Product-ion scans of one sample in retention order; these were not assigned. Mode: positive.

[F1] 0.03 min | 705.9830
84.960	5
582.006	6
602.020	32
622.021	7
644.012	100
645.015	17
685.975	9
705.981	62

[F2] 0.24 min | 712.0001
90.976	9
106.950	18
158.964	35
169.986	16
174.937	20
191.076	16
216.925	26
218.921	17
226.951	100
232.898	46
234.893	29
237.974	12
242.925	88
300.893	12
305.959	34
352.896	11
362.928	13
368.876	10
370.872	8
430.913	11
436.858	9
644.012	29

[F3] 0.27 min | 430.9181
90.978	82
158.966	100
160.036	5
169.987	14
214.009	10
226.954	50
229.983	11

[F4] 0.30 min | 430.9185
90.978	72
158.966	100
160.036	9
162.054	6
169.987	4
214.008	9
226.953	60
229.985	5
365.109	5

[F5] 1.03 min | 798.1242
160.076	100
161.079	11
177.102	22
622.030	22

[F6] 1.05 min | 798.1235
160.076	100
161.078	15
177.103	27
622.028	17

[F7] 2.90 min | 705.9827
582.013	7
602.022	20
622.036	6
644.014	100
645.015	15
685.966	6
705.981	68

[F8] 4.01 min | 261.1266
84.082	6
85.011	81
86.014	4
86.097	36
102.037	100
103.042	5
104.032	9
112.113	11
116.016	9
120.082	8
121.065	5
130.033	6
132.101	15
158.119	25
172.078	28
215.124	13
241.197	7

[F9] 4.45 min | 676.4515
156.077	38
226.155	100
227.158	13

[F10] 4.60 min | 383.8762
70.066	10
84.080	10
86.098	9
110.071	26
120.080	100
121.085	8
129.101	27
131.048	5
147.115	7
166.088	14
175.088	9
176.114	8
180.105	9
181.105	6
207.088	5
217.135	6
225.094	6
381.187	7
382.148	6

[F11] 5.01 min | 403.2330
331.209	100
332.213	10
403.231	72

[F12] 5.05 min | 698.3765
157.061	100
158.064	8
194.045	9
227.139	39
228.143	5
245.149	5
319.117	7
342.150	8
368.185	6
369.072	10
377.190	19
377.692	9
387.082	5
414.154	5
439.150	35
440.153	7
457.161	32
458.164	7
509.228	26
510.232	6
527.240	45
528.242	12

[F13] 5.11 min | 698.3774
157.061	100
158.064	7
194.045	9
227.139	36
228.142	4
245.149	5
319.118	8
342.150	8
368.185	5
369.072	10
377.190	19
377.692	7
387.081	5
414.156	5
439.151	36
440.153	7
457.161	32
458.164	6
509.229	24
510.232	6
527.239	42
528.242	10

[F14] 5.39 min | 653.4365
139.111	19
156.137	4
157.123	11
199.145	10
202.144	5
227.139	21
245.150	100
246.152	9

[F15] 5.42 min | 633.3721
86.098	6
120.081	9
129.102	4
159.118	5
201.123	4
245.145	7
250.106	12
267.131	41
268.136	7
273.127	5
331.165	6
353.226	16
355.263	15
359.173	6
369.186	6
373.272	5
387.192	9
389.148	4
389.230	100
390.231	28
391.242	6
404.197	5

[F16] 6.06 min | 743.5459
161.132	7
195.137	4
221.154	4
273.219	4
297.222	11
315.231	61
316.235	16
317.244	4
333.242	74
334.246	17
339.268	5
351.254	14
357.279	100
358.281	25

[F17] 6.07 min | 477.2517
413.238	8
431.247	31
432.250	9
449.258	100
450.261	29
451.264	4
467.268	4

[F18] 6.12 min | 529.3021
180.102	23
303.172	5
334.140	18
404.218	100
405.222	29

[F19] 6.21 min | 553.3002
148.074	18
180.102	4
202.083	100
203.085	12
325.151	7
327.168	29
328.171	9
351.228	5
357.274	5
447.242	6
550.368	7
551.341	7
551.388	7

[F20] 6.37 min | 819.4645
343.165	28
357.241	15
413.267	20
429.297	11
466.234	22
467.238	17
468.249	100
469.252	36
470.263	11
483.343	17
567.273	11
568.286	32
569.298	28
591.321	34
592.321	12
593.333	75
594.338	35
693.366	12
694.381	95
695.389	37
817.444	24
819.466	67

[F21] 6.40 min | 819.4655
343.166	32
344.168	22
413.264	12
431.249	9
447.247	11
466.233	40
467.241	21
468.248	88
469.255	30
568.288	34
569.298	30
591.321	25
592.319	16
593.331	70
594.336	23
692.370	18
693.373	11
694.379	100
695.386	40
696.385	15
817.450	36
819.468	63

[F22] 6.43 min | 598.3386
146.060	100
147.116	5
162.054	40
180.102	6
190.050	65
191.054	9
199.148	7
208.060	71
209.059	8
245.154	7
355.262	66
356.267	24
357.276	7
371.205	6
373.276	4
437.191	5
577.311	7
595.359	5

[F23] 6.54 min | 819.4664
129.102	5
343.166	49
344.171	8
437.195	12
466.234	8
468.250	71
469.251	19
483.339	8
567.280	6
568.288	10
569.296	36
570.297	13
591.317	8
593.332	37
594.340	24
595.332	6
693.367	7
694.380	100
695.382	42
696.383	7
817.454	13
819.464	51

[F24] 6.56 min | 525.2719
161.132	4
184.075	8
269.161	5
271.142	6
299.139	100
300.142	23
301.154	13
342.142	4
347.254	5
481.332	7
483.344	6
523.320	9

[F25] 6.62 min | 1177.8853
339.268	5
357.279	100
358.283	26
375.290	19
376.293	5
785.593	15
786.597	8

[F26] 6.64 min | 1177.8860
339.269	5
357.279	100
358.282	26
375.290	19
376.293	5
785.593	13
786.597	7

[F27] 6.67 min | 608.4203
161.132	5
275.202	5
339.270	5
357.280	100
358.284	28
403.270	6
429.229	5
431.248	15
447.243	20
448.247	6
449.257	41
450.261	14
465.254	4
467.269	19

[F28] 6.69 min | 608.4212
161.131	5
221.152	4
357.279	100
358.282	33
359.281	4
402.260	4
411.268	6
412.267	5
413.237	7
429.232	5
431.246	17
447.242	15
449.258	40
450.262	11
465.251	5
467.269	26
468.272	7

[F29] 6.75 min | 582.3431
146.060	91
147.062	10
174.054	66
175.057	8
192.066	100
193.069	12
213.166	5
245.158	11
247.169	6
337.257	6
355.263	76
356.263	19
357.274	7
467.263	4

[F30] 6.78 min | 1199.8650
415.282	100
416.286	27
433.293	15
807.574	19
808.579	11

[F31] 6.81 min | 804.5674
357.279	9
413.266	29
414.271	8
415.282	100
416.286	18
433.292	18

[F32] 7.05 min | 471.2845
98.983	5
155.009	11
173.020	8
228.980	4
299.258	100
300.262	23
449.201	5
467.207	4
469.329	9

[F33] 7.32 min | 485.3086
86.097	4
104.106	6
173.132	4
184.076	14
311.258	8
313.274	24
314.277	6
443.252	5
445.269	4
482.357	5
483.348	10
485.309	100

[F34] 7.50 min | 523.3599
104.107	8
184.074	31
341.302	4
435.292	4
451.267	5
523.361	100

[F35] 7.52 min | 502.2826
231.158	5
397.241	6
415.250	18
416.254	4
433.263	52
434.264	12
451.274	100
452.274	25
469.284	5
499.380	8

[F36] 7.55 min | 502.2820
93.069	4
135.117	4
313.276	4
397.244	6
415.253	26
416.259	6
429.335	5
433.263	54
434.265	20
451.217	5
451.272	100
452.277	28
453.281	5
469.285	4
499.375	10
500.381	5

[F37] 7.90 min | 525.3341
104.107	14
109.101	4
184.073	53
339.291	5
341.300	8
447.262	6
496.316	5
525.333	100

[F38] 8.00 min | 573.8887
117.092	73
540.361	100
540.850	55
572.036	55

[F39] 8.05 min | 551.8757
117.089	44
291.222	23
447.258	40
463.222	24
525.360	29
549.380	100

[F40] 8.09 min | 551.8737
117.091	51
313.198	29
505.295	27
525.348	24
549.375	100

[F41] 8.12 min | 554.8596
117.091	7
233.178	6
389.214	6
447.263	7
505.287	6
525.359	11
525.858	6
554.853	100

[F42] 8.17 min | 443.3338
123.081	3
151.074	18
161.130	3
443.332	100

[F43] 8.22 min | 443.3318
109.099	5
136.078	4
149.094	24
151.075	33
189.162	4
191.106	10
205.122	7
443.332	100

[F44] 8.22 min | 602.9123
99.079	56
103.041	49
117.090	100
131.069	59
175.132	62
233.174	41
317.175	46
569.384	38

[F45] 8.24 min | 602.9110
103.041	71
117.093	100
140.072	98
487.283	69

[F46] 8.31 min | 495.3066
98.983	24
155.009	100
173.020	15
229.045	10
335.189	5
479.348	19
493.322	13

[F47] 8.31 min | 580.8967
117.053	24
117.090	35
175.135	19
233.176	17
331.201	14
389.214	12
505.296	17
554.376	21
554.877	14
563.341	21
579.298	100

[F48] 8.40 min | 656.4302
117.088	8
131.067	4
133.087	5
175.132	6
353.265	4
656.421	100

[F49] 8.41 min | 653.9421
175.131	100
651.424	71

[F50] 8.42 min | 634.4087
117.090	4
175.133	12
186.123	5
233.175	7
389.243	3
433.235	4
631.450	7
634.407	100

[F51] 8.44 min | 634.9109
117.090	5
131.070	5
161.080	5
175.135	7
313.199	4
353.226	5
353.262	4
491.291	4
607.367	4
631.445	8
632.457	6
633.377	5
634.909	100

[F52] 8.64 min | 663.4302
87.044	3
117.091	7
175.133	6
433.240	4
607.363	4
634.930	4
661.467	5
663.429	100

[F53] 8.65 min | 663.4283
99.079	4
103.040	5
117.089	10
131.073	4
175.130	8
313.190	5
325.211	4
434.244	4
491.277	5
549.326	4
607.355	4
660.435	4
661.460	5
663.429	100

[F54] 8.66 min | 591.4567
293.207	14
294.212	3
321.243	10
322.240	2
554.371	3
554.872	3
575.519	2
589.358	2
589.431	3
591.457	100

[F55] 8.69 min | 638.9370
117.053	42
117.091	98
157.122	41
233.175	100
262.189	42
447.256	67
612.408	45

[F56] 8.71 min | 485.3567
187.034	9
188.042	5
483.370	12
485.357	100

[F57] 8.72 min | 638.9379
117.052	63
117.090	100
175.094	56
175.131	58
233.172	36
313.198	35
325.209	38
389.216	64
447.260	54
447.296	51
448.252	35
505.310	40
563.342	37
612.420	82

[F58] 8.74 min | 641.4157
99.080	5
117.092	5
331.165	6
331.209	5
389.248	6
447.256	8
612.417	5
641.419	100

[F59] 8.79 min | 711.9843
115.074	65
117.088	100
175.129	45
233.174	84
313.197	62
389.246	66
447.295	44
535.303	65
593.352	47
651.407	54

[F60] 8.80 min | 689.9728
99.080	72
117.087	100
131.069	55
157.120	74
175.131	78
447.289	53
607.363	56

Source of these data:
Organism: Rattus norvegicus
MS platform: impact
Study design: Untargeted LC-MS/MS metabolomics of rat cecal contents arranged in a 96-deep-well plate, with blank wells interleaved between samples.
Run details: method: C18 reversed-phase UHPLC, positive mode, Bruker maXis Impact; material: cecal content
